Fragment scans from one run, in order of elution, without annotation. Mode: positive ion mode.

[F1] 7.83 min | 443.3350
105.068;9%
121.101;10%
137.133;8%
138.908;10%
156.081;10%
190.965;12%
190.985;10%
197.110;8%
251.918;8%
266.963;8%
284.263;7%
311.287;7%
331.205;7%
333.881;7%
341.313;7%
434.290;8%
440.410;10%
443.334;100%

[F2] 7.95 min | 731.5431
68.069;8%
117.087;7%
184.073;96%
185.078;8%
194.995;7%
246.227;8%
276.171;7%
283.279;7%
295.291;8%
350.188;8%
376.168;8%
377.266;100%
378.079;7%
378.270;27%
408.114;9%
496.081;7%
591.538;19%
728.503;10%

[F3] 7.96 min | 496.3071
116.145;11%
139.856;7%
140.065;14%
141.072;7%
142.945;9%
148.106;9%
180.830;10%
198.901;7%
227.147;7%
253.112;10%
260.163;100%
261.167;18%
262.178;7%
300.282;9%
333.245;7%
354.183;7%
355.273;8%
441.792;8%

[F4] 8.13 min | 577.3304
129.099;11%
149.016;21%
191.100;9%
236.105;11%
239.086;9%
241.160;13%
265.273;13%
295.178;10%
379.172;100%
380.177;26%
381.165;9%
381.689;10%
407.197;64%
409.214;9%
420.185;12%
516.318;11%
575.414;13%
577.334;10%

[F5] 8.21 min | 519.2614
97.098;11%
149.019;11%
202.913;10%
217.054;12%
251.158;9%
259.131;9%
307.113;11%
308.117;9%
311.245;12%
323.065;10%
363.173;17%
365.183;9%
376.187;12%
403.264;11%
459.305;9%
517.330;9%
517.380;21%
519.258;100%

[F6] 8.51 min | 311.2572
93.053;15%
94.026;19%
131.079;19%
146.058;50%
147.060;15%
160.077;17%
175.062;100%
176.071;17%
186.055;17%
187.058;13%
188.068;52%
189.080;24%
189.111;16%
202.095;19%
205.034;13%
214.090;15%
255.093;18%
269.159;15%

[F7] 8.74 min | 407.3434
83.084;15%
87.037;13%
87.096;15%
97.061;16%
107.080;10%
124.997;12%
149.027;14%
169.079;13%
182.082;33%
184.073;61%
185.016;12%
195.094;24%
250.973;10%
264.269;18%
265.270;10%
323.219;10%
405.344;11%
407.339;100%

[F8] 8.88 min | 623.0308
264.269;30%
265.273;13%
282.281;13%
331.954;19%
335.245;12%
337.193;11%
393.969;32%
394.976;14%
415.970;11%
455.985;16%
475.993;25%
477.996;50%
494.005;11%
540.005;92%
541.004;21%
558.015;15%
560.019;13%
623.031;100%

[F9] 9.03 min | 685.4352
132.041;19%
176.137;14%
177.123;17%
229.135;15%
247.042;14%
288.188;17%
325.162;14%
327.226;17%
329.052;19%
329.247;15%
339.281;14%
381.299;19%
402.076;16%
432.353;20%
448.291;16%
649.453;15%
651.339;16%
685.434;100%

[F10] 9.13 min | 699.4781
92.019;14%
117.094;21%
139.145;14%
184.072;100%
200.122;13%
217.163;12%
233.171;19%
242.294;12%
243.285;12%
245.233;12%
291.219;19%
313.318;13%
381.297;15%
415.313;23%
433.967;14%
561.486;16%
603.535;24%
699.473;23%

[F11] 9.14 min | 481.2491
184.908;9%
247.247;9%
256.266;11%
275.088;9%
276.981;11%
283.262;9%
307.180;10%
349.166;12%
353.286;10%
387.326;9%
397.315;9%
422.360;10%
425.189;28%
426.186;14%
438.305;10%
441.296;60%
442.305;9%
481.248;100%

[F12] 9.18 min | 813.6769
86.095;3%
123.121;4%
149.812;4%
183.807;4%
184.073;100%
185.077;15%
185.119;3%
296.217;5%
339.307;4%
381.295;21%
382.295;6%
453.299;3%
455.314;10%
456.319;5%
575.511;4%
712.490;4%
795.711;3%
810.584;4%

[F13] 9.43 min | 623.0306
125.992;9%
264.268;37%
265.276;19%
329.960;13%
331.959;13%
351.965;11%
393.971;14%
394.975;9%
413.978;15%
415.968;24%
475.999;29%
477.989;12%
477.995;22%
540.003;100%
541.013;20%
556.968;9%
558.021;25%
623.030;68%

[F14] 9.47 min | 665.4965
123.038;14%
166.083;17%
193.148;14%
212.953;15%
264.269;77%
282.278;29%
283.284;14%
306.253;16%
353.227;36%
385.189;15%
409.260;34%
495.276;19%
496.311;16%
551.327;25%
607.393;15%
648.625;15%
663.440;33%
665.489;100%

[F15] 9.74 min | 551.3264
135.120;7%
157.098;9%
252.265;20%
264.269;50%
265.269;10%
279.278;7%
282.280;9%
283.286;10%
288.204;8%
295.154;11%
296.344;8%
381.281;7%
463.434;9%
491.377;8%
534.524;14%
536.503;7%
536.862;8%
551.323;100%

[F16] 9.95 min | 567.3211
111.116;15%
282.279;20%
284.293;31%
297.330;16%
299.303;17%
309.322;25%
310.308;75%
311.312;19%
327.241;15%
327.343;18%
425.406;18%
426.395;18%
453.398;14%
503.368;16%
519.213;14%
565.350;27%
565.610;15%
567.320;100%

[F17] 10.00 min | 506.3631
107.969;17%
114.104;17%
172.093;19%
175.086;18%
198.093;17%
198.147;17%
201.160;17%
202.078;17%
210.091;23%
276.151;19%
444.314;26%
457.279;29%
460.362;17%
470.347;32%
488.349;63%
489.357;46%
503.294;19%
506.364;100%

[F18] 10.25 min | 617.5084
101.064;68%
127.151;59%
139.058;68%
163.117;56%
198.082;65%
232.921;55%
284.179;53%
313.275;51%
352.009;60%
361.262;53%
393.974;65%
397.243;58%
476.022;53%
477.993;53%
540.003;100%
558.013;55%
615.571;99%
617.510;96%

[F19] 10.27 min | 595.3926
159.080;13%
177.109;14%
197.068;13%
211.085;43%
212.087;13%
264.265;28%
283.260;13%
309.321;21%
310.309;71%
311.315;37%
313.286;13%
327.340;29%
414.394;12%
494.785;16%
577.379;14%
592.557;23%
593.502;13%
595.391;100%

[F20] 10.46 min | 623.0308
243.940;18%
264.271;100%
265.272;23%
282.282;21%
290.925;23%
340.351;19%
393.972;34%
413.973;26%
455.987;24%
475.991;33%
477.992;31%
478.997;24%
540.005;82%
558.016;31%
619.379;17%
619.597;16%
620.371;16%
623.032;80%

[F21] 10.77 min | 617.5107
87.042;87%
224.236;60%
242.288;56%
261.122;63%
264.269;96%
265.163;57%
283.277;64%
289.943;68%
296.132;70%
391.173;72%
425.191;60%
427.979;68%
433.975;62%
456.001;55%
540.007;96%
573.373;69%
574.357;100%
615.481;79%

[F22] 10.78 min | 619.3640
118.128;23%
241.923;19%
243.946;22%
250.255;28%
252.266;19%
264.269;58%
265.269;33%
268.849;21%
290.920;19%
377.051;19%
475.989;24%
477.985;33%
520.268;19%
540.005;33%
558.016;46%
567.360;19%
617.517;21%
619.369;100%

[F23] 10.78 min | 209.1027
83.060;18%
92.061;12%
107.082;9%
119.090;10%
123.910;11%
124.082;14%
139.053;14%
143.062;15%
150.063;100%
151.069;13%
166.078;14%
168.065;13%
197.077;15%

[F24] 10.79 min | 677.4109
83.080;14%
95.083;12%
115.074;12%
184.071;12%
211.199;13%
234.157;12%
301.164;12%
339.288;13%
476.365;12%
538.494;12%
567.474;13%
576.488;12%
617.513;26%
631.414;14%
675.407;13%
675.512;21%
675.562;16%
677.414;100%

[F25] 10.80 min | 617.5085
87.042;43%
105.063;38%
190.126;36%
193.114;44%
259.156;40%
264.269;100%
311.287;37%
338.344;42%
362.313;42%
477.990;52%
478.972;48%
487.291;37%
540.012;50%
558.029;37%
559.526;40%
593.033;58%
612.314;42%
615.580;47%

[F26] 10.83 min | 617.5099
146.025;56%
171.170;59%
191.961;68%
193.158;46%
253.263;46%
264.265;94%
291.928;49%
311.951;44%
358.362;48%
362.303;46%
422.322;47%
435.354;46%
455.997;58%
536.991;45%
540.000;100%
602.588;44%
614.534;52%
614.598;55%

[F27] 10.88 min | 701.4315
138.002;9%
184.073;90%
242.284;11%
258.162;9%
264.267;35%
265.268;19%
266.274;8%
341.186;9%
390.371;7%
502.496;10%
505.516;8%
563.505;13%
586.208;7%
643.527;20%
645.351;8%
699.424;7%
699.470;8%
701.433;100%

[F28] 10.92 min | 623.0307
99.081;18%
264.269;43%
282.276;21%
313.179;47%
314.184;44%
331.958;24%
393.980;28%
413.976;22%
455.986;38%
457.983;22%
540.004;61%
553.390;34%
555.398;21%
558.016;37%
574.371;22%
620.365;19%
620.420;20%
623.031;100%

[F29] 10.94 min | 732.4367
87.044;13%
177.115;13%
184.073;43%
186.077;8%
247.210;8%
526.268;18%
574.256;8%
589.527;12%
590.522;8%
592.537;8%
615.496;10%
616.487;8%
617.508;11%
676.367;15%
677.371;10%
730.263;9%
730.693;9%
732.439;100%

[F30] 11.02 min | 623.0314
125.992;16%
264.268;32%
289.949;22%
292.928;24%
351.959;27%
373.961;15%
393.968;24%
415.969;22%
477.993;18%
496.007;15%
540.006;76%
540.985;17%
541.022;21%
555.397;15%
558.017;37%
620.361;26%
621.392;15%
623.032;100%

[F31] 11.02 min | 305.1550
91.965;16%
113.057;10%
122.093;11%
134.052;11%
146.056;11%
147.062;10%
149.068;9%
151.123;13%
171.079;9%
174.064;9%
175.059;100%
175.091;10%
176.070;16%
177.085;10%
179.054;10%
187.071;13%
202.084;38%
203.085;12%

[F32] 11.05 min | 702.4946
97.102;17%
104.102;16%
109.110;13%
184.073;100%
210.160;13%
249.268;14%
255.162;14%
255.229;12%
257.087;13%
537.484;13%
564.504;12%
589.309;14%
606.542;13%
607.547;12%
643.530;14%
645.366;13%
699.410;67%
700.411;58%

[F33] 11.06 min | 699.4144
86.091;9%
117.091;9%
123.115;9%
175.137;9%
177.168;9%
184.072;29%
268.266;9%
313.194;16%
475.277;9%
504.502;8%
589.346;16%
599.495;13%
618.662;12%
628.301;9%
643.518;15%
645.387;9%
646.938;9%
699.416;100%

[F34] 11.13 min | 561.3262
97.114;11%
165.062;12%
259.109;12%
260.167;11%
282.278;19%
309.319;18%
395.234;18%
399.124;11%
515.319;28%
516.332;12%
517.349;13%
525.287;10%
526.459;12%
558.573;11%
559.384;100%
559.513;86%
559.580;10%
561.322;42%

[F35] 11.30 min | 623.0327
262.252;24%
264.269;32%
265.268;30%
331.958;54%
393.980;26%
455.983;26%
475.994;29%
477.987;36%
478.966;29%
478.997;34%
540.011;100%
558.015;49%
573.364;24%
608.202;24%
619.361;56%
620.369;41%
621.362;32%
623.037;91%

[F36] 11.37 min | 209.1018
78.930;8%
80.046;14%
108.043;8%
108.076;14%
109.037;27%
120.053;13%
124.086;15%
133.052;15%
148.091;14%
149.056;13%
150.065;100%
150.174;5%
165.108;7%
168.066;9%
169.093;16%
182.083;7%
192.069;9%
196.059;12%

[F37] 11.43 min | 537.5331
140.063;15%
149.046;33%
207.039;28%
221.084;15%
248.252;17%
262.255;27%
280.260;29%
281.051;50%
282.279;100%
283.051;15%
283.281;18%
299.063;38%
299.302;52%
301.061;15%
321.331;15%
326.965;15%
415.036;24%
537.535;17%

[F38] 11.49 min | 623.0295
242.845;20%
264.267;52%
280.269;21%
351.957;20%
353.965;33%
354.935;20%
389.253;28%
413.976;26%
429.288;23%
477.988;53%
495.258;46%
495.305;28%
540.004;100%
540.052;23%
551.324;26%
619.362;27%
621.380;22%
623.032;98%

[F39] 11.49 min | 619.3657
99.079;20%
111.085;25%
247.930;16%
262.259;19%
264.274;19%
267.303;22%
309.280;16%
333.953;17%
351.942;18%
413.977;22%
455.990;18%
476.998;16%
477.984;27%
540.008;62%
558.018;35%
573.376;17%
616.556;17%
619.370;100%

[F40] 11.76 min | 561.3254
123.985;13%
145.903;12%
209.020;12%
226.076;13%
235.195;18%
249.067;14%
282.279;19%
285.130;13%
293.108;12%
310.303;23%
327.338;26%
457.262;14%
515.316;13%
517.321;13%
543.441;12%
559.376;52%
559.512;21%
561.323;100%

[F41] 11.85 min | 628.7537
115.074;57%
118.098;67%
139.076;51%
157.100;58%
167.078;57%
206.134;75%
229.142;55%
253.140;57%
301.192;73%
313.190;52%
313.270;58%
319.226;100%
345.235;57%
369.015;60%
467.315;63%
507.323;52%
586.446;74%
626.911;58%

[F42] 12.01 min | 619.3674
162.997;18%
251.120;17%
262.250;17%
264.263;36%
285.948;16%
309.280;16%
311.301;19%
316.956;16%
329.662;17%
331.949;17%
413.334;17%
455.973;19%
477.984;51%
540.005;53%
594.884;19%
617.422;19%
617.561;27%
619.364;100%

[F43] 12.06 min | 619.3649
82.941;29%
105.980;29%
189.058;36%
232.047;34%
233.072;29%
290.920;28%
293.878;28%
393.974;37%
413.993;45%
416.983;30%
420.388;30%
455.990;33%
476.000;33%
477.986;58%
540.001;59%
616.511;33%
616.566;44%
619.365;100%

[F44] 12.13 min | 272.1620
95.060;14%
106.085;15%
116.053;15%
117.053;16%
128.047;15%
146.060;17%
147.067;24%
147.085;15%
159.067;21%
167.071;13%
174.093;13%
175.064;100%
176.066;15%
186.055;53%
188.070;20%
200.070;15%
214.081;21%
272.162;22%

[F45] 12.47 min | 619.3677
113.093;21%
147.058;17%
169.205;20%
284.296;23%
302.210;21%
338.984;20%
353.943;17%
395.972;18%
419.003;16%
477.986;20%
541.030;19%
558.020;24%
560.498;62%
573.399;21%
617.133;18%
617.407;20%
617.454;20%
619.364;100%

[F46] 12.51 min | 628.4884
213.206;6%
219.027;5%
264.263;5%
266.206;7%
271.234;5%
339.288;5%
359.021;6%
368.145;6%
393.236;6%
427.305;5%
543.798;6%
560.500;100%
561.502;30%
561.580;6%
562.506;10%
587.398;6%
625.320;7%
626.657;6%

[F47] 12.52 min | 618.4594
109.099;33%
215.012;32%
246.923;29%
270.949;29%
280.272;43%
351.960;33%
393.975;28%
422.322;31%
478.002;30%
540.008;49%
558.014;39%
560.502;100%
560.583;47%
561.501;70%
573.364;32%
575.391;31%
615.634;33%
616.592;56%

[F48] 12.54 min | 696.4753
145.083;9%
199.920;8%
203.128;8%
233.186;11%
280.266;8%
287.188;9%
311.291;9%
491.497;10%
491.880;11%
524.195;8%
560.502;100%
560.564;11%
561.504;31%
561.596;8%
593.379;9%
637.549;8%
682.676;9%
694.623;12%

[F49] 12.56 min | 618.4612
82.943;9%
175.136;9%
255.128;8%
290.992;8%
349.971;8%
395.234;10%
416.980;9%
419.391;9%
453.196;9%
455.980;9%
477.989;9%
480.981;9%
490.290;9%
548.338;8%
560.503;100%
561.506;29%
573.367;12%
573.429;9%

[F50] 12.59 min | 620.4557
125.988;11%
265.273;12%
281.264;11%
290.968;11%
313.177;11%
395.965;15%
402.961;11%
475.984;15%
477.978;18%
540.001;25%
558.001;11%
560.500;100%
561.330;11%
561.500;50%
562.510;19%
617.462;12%
618.454;11%
618.594;15%

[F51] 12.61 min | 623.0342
100.039;52%
133.082;65%
185.955;48%
309.378;50%
353.958;52%
354.931;51%
372.157;44%
393.978;52%
395.387;46%
413.969;47%
465.448;60%
477.987;90%
540.007;91%
558.018;71%
560.556;47%
619.383;82%
620.369;100%
621.385;81%

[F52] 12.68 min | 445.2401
90.973;11%
184.073;10%
229.071;10%
250.100;10%
283.264;8%
295.198;8%
296.076;12%
302.165;9%
317.029;11%
321.138;9%
329.181;8%
341.195;11%
398.190;8%
399.237;21%
400.243;9%
443.136;10%
443.339;20%
445.240;100%

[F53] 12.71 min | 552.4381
99.114;8%
133.084;9%
157.050;9%
177.117;10%
223.174;8%
243.250;10%
258.903;9%
266.089;9%
268.261;10%
286.183;6%
288.193;100%
289.197;18%
298.341;11%
314.186;10%
530.840;13%
550.460;7%
550.626;37%
550.717;6%

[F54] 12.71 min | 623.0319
169.005;39%
186.962;42%
211.086;51%
331.953;65%
360.952;42%
413.974;38%
424.149;36%
433.982;49%
456.002;37%
457.984;44%
477.994;51%
538.397;55%
540.003;78%
558.024;44%
619.461;37%
620.370;65%
620.415;36%
623.034;100%

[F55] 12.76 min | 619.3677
159.961;22%
166.927;20%
184.962;20%
208.019;24%
220.976;38%
233.000;23%
282.283;21%
303.096;20%
310.029;22%
340.355;29%
477.981;50%
539.856;22%
540.003;26%
540.845;27%
569.312;33%
573.366;22%
577.337;22%
619.363;100%

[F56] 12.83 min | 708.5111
95.081;10%
164.011;10%
219.168;12%
237.102;11%
306.187;11%
495.264;56%
496.264;40%
497.343;11%
551.330;100%
552.332;44%
555.299;11%
607.392;83%
608.397;53%
609.398;21%
639.495;22%
663.457;45%
663.740;11%
664.455;37%

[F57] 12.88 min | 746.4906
87.048;14%
109.116;14%
115.072;14%
184.079;14%
186.121;13%
439.198;13%
495.263;43%
496.262;21%
551.329;100%
552.329;75%
580.255;15%
607.389;97%
608.394;37%
663.450;67%
664.458;40%
665.465;28%
685.440;38%
744.812;18%

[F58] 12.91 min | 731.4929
184.073;4%
663.446;4%
685.442;8%
686.440;100%
686.538;3%
687.442;95%
688.447;21%
689.453;6%
704.456;4%

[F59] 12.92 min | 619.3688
167.997;15%
215.164;14%
264.272;13%
274.946;14%
290.935;14%
297.694;17%
353.956;22%
384.756;16%
413.962;14%
537.402;15%
540.007;39%
558.016;18%
573.366;34%
574.375;25%
600.357;15%
603.015;15%
617.427;13%
619.364;100%

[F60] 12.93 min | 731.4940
184.075;4%
601.517;3%
647.423;4%
685.445;3%
686.439;100%
687.443;81%
688.447;19%
689.450;5%
727.480;3%
728.471;4%

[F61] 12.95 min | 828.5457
124.084;34%
139.088;9%
164.117;11%
164.136;10%
165.111;67%
165.172;10%
166.097;100%
167.114;8%
169.003;8%
169.104;10%
175.126;10%
236.989;8%
349.206;7%
537.386;9%
686.424;8%
687.634;8%
723.617;9%
760.506;8%

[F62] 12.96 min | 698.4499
101.098;82%
177.115;52%
200.118;76%
203.127;100%
261.173;84%
261.199;52%
310.365;61%
418.239;55%
537.420;53%
560.479;53%
599.491;57%
607.386;60%
613.491;64%
631.514;57%
663.431;59%
666.510;72%
695.323;56%
696.634;52%

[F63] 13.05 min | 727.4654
685.435;100%
686.439;46%
686.551;3%
687.442;12%

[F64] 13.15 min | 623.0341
142.023;46%
210.166;39%
226.959;46%
233.076;39%
242.291;46%
264.264;78%
282.284;37%
288.924;38%
289.935;42%
349.950;44%
360.768;38%
371.164;48%
413.976;38%
477.989;44%
540.003;79%
602.034;40%
621.408;41%
623.033;100%

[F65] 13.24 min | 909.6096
124.086;60%
125.088;9%
133.085;9%
163.076;9%
206.145;11%
240.916;9%
247.166;100%
248.169;16%
283.024;12%
482.101;9%
494.656;12%
577.199;10%
577.514;24%
578.529;17%
586.969;9%
725.545;10%
734.469;9%
740.512;11%

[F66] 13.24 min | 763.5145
86.097;8%
101.069;22%
101.110;8%
164.004;22%
178.942;8%
184.073;100%
185.078;26%
288.194;6%
365.799;8%
374.734;9%
413.835;7%
416.225;7%
434.741;7%
480.230;7%
544.614;7%
608.568;10%
612.368;7%
760.441;7%

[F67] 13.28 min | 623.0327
106.046;18%
269.936;19%
315.068;18%
393.967;67%
413.976;19%
415.977;36%
435.015;18%
455.995;61%
457.978;18%
475.991;42%
477.987;69%
498.839;19%
540.004;100%
558.016;43%
561.123;18%
567.678;23%
620.289;17%
623.035;99%

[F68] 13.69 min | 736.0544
115.034;14%
368.908;15%
374.676;13%
458.028;14%
460.899;12%
479.372;15%
488.424;25%
538.789;11%
551.730;11%
566.437;11%
568.364;10%
570.015;14%
578.814;14%
620.853;17%
635.831;12%
644.011;100%
645.037;14%
666.919;11%

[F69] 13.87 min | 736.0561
115.037;15%
127.034;10%
380.951;11%
422.849;11%
444.783;10%
506.786;14%
508.385;10%
560.741;12%
596.660;12%
600.731;11%
608.753;12%
627.837;13%
634.804;10%
644.007;100%
645.009;24%
672.692;13%
692.751;11%
729.918;10%

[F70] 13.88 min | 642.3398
388.245;65%
400.383;73%
407.916;90%
454.834;56%
470.328;90%
479.851;48%
492.836;59%
500.713;49%
506.137;100%
510.920;46%
521.811;73%
527.795;48%
536.765;55%
541.797;59%
542.214;63%
563.064;49%
587.922;62%
622.047;50%

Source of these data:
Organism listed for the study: Homo sapiens
Instrument: maXis
Preparation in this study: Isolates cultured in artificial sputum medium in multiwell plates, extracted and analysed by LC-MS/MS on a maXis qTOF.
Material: culture
Medium: artificial sputum medium
Dataset: CF Strains ASM Media
Tags: Cystic Fibrosis, isolates, pathogen
Repository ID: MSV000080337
